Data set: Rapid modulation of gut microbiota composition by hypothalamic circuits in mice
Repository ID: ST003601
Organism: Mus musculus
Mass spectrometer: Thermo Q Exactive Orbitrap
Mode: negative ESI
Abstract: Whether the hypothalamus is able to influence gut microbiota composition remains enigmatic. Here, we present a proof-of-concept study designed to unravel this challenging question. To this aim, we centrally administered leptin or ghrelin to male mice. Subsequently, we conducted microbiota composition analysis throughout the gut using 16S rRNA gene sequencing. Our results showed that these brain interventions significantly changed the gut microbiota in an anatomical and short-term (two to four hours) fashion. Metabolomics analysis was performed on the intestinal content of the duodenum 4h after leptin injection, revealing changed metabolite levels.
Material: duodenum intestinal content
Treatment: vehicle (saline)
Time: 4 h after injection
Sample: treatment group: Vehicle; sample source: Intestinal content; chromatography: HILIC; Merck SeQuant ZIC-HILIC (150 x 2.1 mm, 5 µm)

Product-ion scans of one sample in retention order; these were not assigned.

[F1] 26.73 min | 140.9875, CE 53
peaks = [(91.9903, 9999), (113.5373, 6459), (104.2887, 6205), (77.2627, 5932), (73.9166, 5903), (135.0552, 5727), (74.1656, 5493), (58.2686, 5458)]

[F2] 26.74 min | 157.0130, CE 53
peaks = [(89.0251, 9999), (102.0781, 4016), (59.9320, 3584), (87.9913, 3366), (125.9501, 3337), (123.9821, 2986), (54.9326, 2981)]

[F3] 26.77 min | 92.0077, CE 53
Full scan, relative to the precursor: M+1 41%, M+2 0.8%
peaks = [(67.4910, 9999), (76.2631, 8158), (71.3284, 8105), (62.5374, 7821), (57.6434, 7035), (56.9737, 6518), (51.1459, 6327)]

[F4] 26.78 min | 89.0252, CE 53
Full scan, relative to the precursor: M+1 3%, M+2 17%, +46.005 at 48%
peaks = [(89.0252, 9999), (64.6098, 307), (80.6511, 284), (60.4028, 253), (60.2583, 234)]

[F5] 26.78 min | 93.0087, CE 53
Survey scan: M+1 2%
peaks = [(93.0103, 9999), (65.0147, 9032)]

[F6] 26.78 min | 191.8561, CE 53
peaks = [(61.9884, 9999), (145.8637, 5209), (163.8737, 3274), (91.9891, 624), (66.0097, 381), (129.8669, 369)]

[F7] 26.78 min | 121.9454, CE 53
peaks = [(61.9884, 9999), (91.9935, 557), (79.8868, 449), (53.3766, 398), (52.5885, 388), (74.4867, 387), (67.5821, 385), (54.5590, 382), (58.7500, 382), (78.5313, 379)]

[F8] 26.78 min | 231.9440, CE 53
peaks = [(61.9884, 9999), (99.9269, 1335), (61.0134, 308), (60.9426, 295), (54.0089, 274)]

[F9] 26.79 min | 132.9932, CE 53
peaks = [(68.9959, 9999), (115.0050, 1935)]

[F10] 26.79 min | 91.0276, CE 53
peaks = [(64.9406, 9999), (85.0463, 9521), (65.8720, 7973)]

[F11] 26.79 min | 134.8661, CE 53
peaks = [(134.8670, 9999), (92.0262, 9481), (65.0146, 5048), (66.0098, 1861), (91.9939, 1091)]

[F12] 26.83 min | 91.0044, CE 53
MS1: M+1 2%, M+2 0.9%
peaks = [(82.3097, 9999), (59.4967, 8598), (73.5455, 7538), (56.0274, 7206)]

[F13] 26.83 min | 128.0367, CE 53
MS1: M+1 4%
peaks = [(128.0368, 9999), (91.9907, 2417), (112.6445, 1290), (53.7567, 952), (69.3017, 873)]

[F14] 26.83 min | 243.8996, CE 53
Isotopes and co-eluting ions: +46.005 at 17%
peaks = [(61.9884, 9999), (243.9003, 327), (89.9267, 313), (103.9221, 266), (76.0355, 248)]

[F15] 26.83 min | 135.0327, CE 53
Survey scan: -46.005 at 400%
peaks = [(92.0263, 9999), (135.0329, 6537), (65.0147, 5703), (66.0098, 1442), (89.0251, 1359), (91.9899, 1322), (92.0316, 1252), (128.9453, 1163)]

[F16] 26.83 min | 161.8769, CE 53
peaks = [(143.8667, 9999), (161.8768, 8388), (91.9899, 2817), (118.0313, 2444)]

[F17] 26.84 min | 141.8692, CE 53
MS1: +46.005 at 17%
peaks = [(141.8694, 9999), (91.9898, 7138), (51.0206, 6723), (54.9852, 6410)]

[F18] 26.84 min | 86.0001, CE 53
peaks = [(86.0002, 9999), (50.5924, 1201), (55.4746, 1171), (59.4304, 1107)]

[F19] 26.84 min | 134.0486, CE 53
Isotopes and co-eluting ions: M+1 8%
peaks = [(134.0488, 9999), (107.0379, 4834), (91.9933, 3474), (91.9884, 2297)]

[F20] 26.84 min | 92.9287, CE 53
peaks = [(65.0146, 9999), (92.9286, 8446), (56.9985, 5913)]

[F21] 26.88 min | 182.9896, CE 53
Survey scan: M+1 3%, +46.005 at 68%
peaks = [(68.9959, 9999), (112.9872, 2651)]

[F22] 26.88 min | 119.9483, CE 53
peaks = [(61.9884, 9999), (91.9906, 311)]

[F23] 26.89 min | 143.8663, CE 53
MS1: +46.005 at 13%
peaks = [(91.9915, 9999), (104.8770, 7919), (68.0333, 7138), (59.0821, 5947)]

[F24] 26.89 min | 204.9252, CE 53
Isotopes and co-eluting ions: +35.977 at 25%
peaks = [(61.9885, 9999), (156.5601, 813), (95.0535, 809), (188.6640, 786), (65.2782, 781), (149.8280, 682), (63.1798, 680)]

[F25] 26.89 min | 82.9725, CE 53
peaks = [(53.4500, 9999), (59.9894, 9890), (70.6229, 9376)]

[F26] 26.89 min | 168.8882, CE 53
peaks = [(61.9885, 9999), (122.8957, 8051), (138.1811, 3210), (64.9073, 2920)]

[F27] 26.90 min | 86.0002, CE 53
peaks = [(76.2839, 9999)]

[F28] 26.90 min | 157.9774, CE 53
peaks = [(61.9883, 9999), (91.9924, 2663), (57.9755, 1484), (112.0528, 1443), (101.0910, 1076), (50.9987, 936)]

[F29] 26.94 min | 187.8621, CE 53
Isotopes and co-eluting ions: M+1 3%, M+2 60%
peaks = [(61.9884, 9999), (141.8695, 7197), (159.8801, 4682), (187.8622, 772)]

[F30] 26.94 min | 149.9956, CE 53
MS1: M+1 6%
peaks = [(149.9962, 9999), (106.0055, 4748), (91.9893, 4472), (86.9090, 4228), (71.0338, 4126), (115.9211, 3903), (66.8899, 3845), (85.9107, 3442)]
